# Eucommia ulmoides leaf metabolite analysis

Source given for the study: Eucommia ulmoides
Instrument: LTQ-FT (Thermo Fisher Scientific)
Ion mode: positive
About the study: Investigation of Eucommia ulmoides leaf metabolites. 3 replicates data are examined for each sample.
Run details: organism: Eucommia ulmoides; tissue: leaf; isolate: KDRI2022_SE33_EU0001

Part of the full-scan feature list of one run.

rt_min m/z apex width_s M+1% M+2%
29.11 1037.243 1.3e4 13 - -
29.15 235.181 6.4e4 9 - -
29.15 868.218 1.5e4 28 - -
29.18 1215.266 6.9e4 11 55 -
29.18 1193.284 6.1e4 11 56 -
29.18 619.118 5.9e4 14 16 -
29.18 616.119 5.2e4 11 60 -
29.18 298.573 3.6e4 11 33 -
29.18 379.039 2.7e4 42 - -
29.18 598.160 2.5e4 9 - -
29.18 697.162 1.8e4 11 - -
29.18 311.995 1.8e4 56 - -
29.22 619.102 5.7e4 14 21 -
29.22 308.001 5.2e4 40 13 -
29.22 598.140 4.8e4 14 - -
29.22 380.032 4.7e4 21 23 -
29.22 408.201 4.3e4 7 - -
29.22 298.566 3.9e4 9 57 -
29.22 359.076 3.3e4 9 48 -
29.22 303.050 2.7e4 12 - -
29.22 465.103 2.6e4 11 - -
29.22 299.075 2.5e4 11 - -
29.22 271.188 2.3e4 16 19 -
29.22 309.564 2.1e4 16 - -
29.22 298.571 1.6e4 11 - -
29.22 298.576 1.6e4 14 - -
29.22 415.150 1.4e4 24 - -
29.22 309.557 1.3e4 11 - -
29.26 867.215 3.3e4 67 - -
29.26 423.126 2.7e4 12 - -
29.30 408.704 5.4e4 9 - -
29.30 408.191 2.1e4 12 43 -
29.30 815.399 1.6e4 12 - -
29.34 1029.247 6.5e4 24 78 20
29.34 751.209 1.7e4 12 - -
29.34 1046.273 1.4e4 21 - -
29.38 1155.277 2.2e4 27 59 -
29.41 827.189 3.4e4 15 44 -
29.41 633.143 2.7e4 10 - -
29.41 559.273 1.7e4 13 - -
29.41 537.291 1.5e4 22 - -
29.46 488.213 2.1e4 10 - -
29.46 741.183 1.4e4 20 48 -
29.46 414.619 1.4e4 10 - -
29.50 571.145 5.3e4 13 27 -
29.50 829.196 5.0e4 13 40 -
29.50 846.251 3.4e4 15 47 -
29.50 846.220 2.9e4 13 44 -
29.50 454.611 2.6e4 13 57 -
29.50 851.175 2.1e4 13 43 -
29.50 851.205 1.8e4 15 - -
29.55 829.224 6.4e4 15 27 7
29.55 467.119 2.1e4 13 - -
29.55 484.145 2.0e4 13 - -
29.59 474.146 1.8e4 22 - -
29.59 435.129 1.3e4 15 - -
29.63 640.318 4.4e4 14 39 -
29.63 645.273 4.2e4 14 29 -
29.63 486.291 3.8e4 9 - -
29.63 469.264 3.6e4 14 30 -
29.63 491.247 2.9e4 12 35 -
29.63 461.238 1.4e4 9 - -
29.71 235.181 7.2e4 9 - -
29.71 432.187 4.6e4 11 17 -
29.71 437.142 3.2e4 14 - -
29.71 591.205 2.2e4 11 - -
29.74 782.324 2.1e4 19 - -
29.74 787.280 2.1e4 21 - -
29.74 586.250 2.1e4 11 - -
29.74 307.998 1.6e4 41 - -
29.74 423.126 1.5e4 14 - -
29.74 415.150 1.3e4 26 - -
29.78 443.191 4.4e4 12 - -
29.78 729.241 3.5e4 14 47 -
29.78 616.260 1.7e4 14 - -
29.82 729.263 4.1e4 14 37 -
29.82 474.147 4.0e4 12 54 -
29.82 931.300 3.5e4 14 41 -
29.82 926.310 2.7e4 14 43 33
29.82 926.345 2.6e4 14 - -
29.82 931.266 2.6e4 16 51 -
29.82 271.188 2.2e4 36 - -
29.82 621.215 1.6e4 16 - -
29.94 380.032 5.0e4 37 - -
29.94 377.042 3.6e4 41 - -
29.94 535.145 3.2e4 18 - -
29.94 741.183 2.3e4 18 47 -
29.94 611.288 1.4e4 144 - -
29.98 619.128 2.5e4 11 - -
30.01 486.291 6.8e4 13 24 -
30.01 597.145 6.2e4 13 45 -
30.01 491.247 5.5e4 13 - -
30.01 469.250 1.4e4 13 - -
30.05 438.133 2.9e4 6 - -
30.05 271.188 2.6e4 48 - -
30.05 589.080 2.1e4 13 - -
30.05 1317.311 1.3e4 20 84 -
30.08 759.287 2.1e4 13 58 -
30.08 600.192 1.6e4 11 - -
30.08 299.599 1.5e4 6 - -
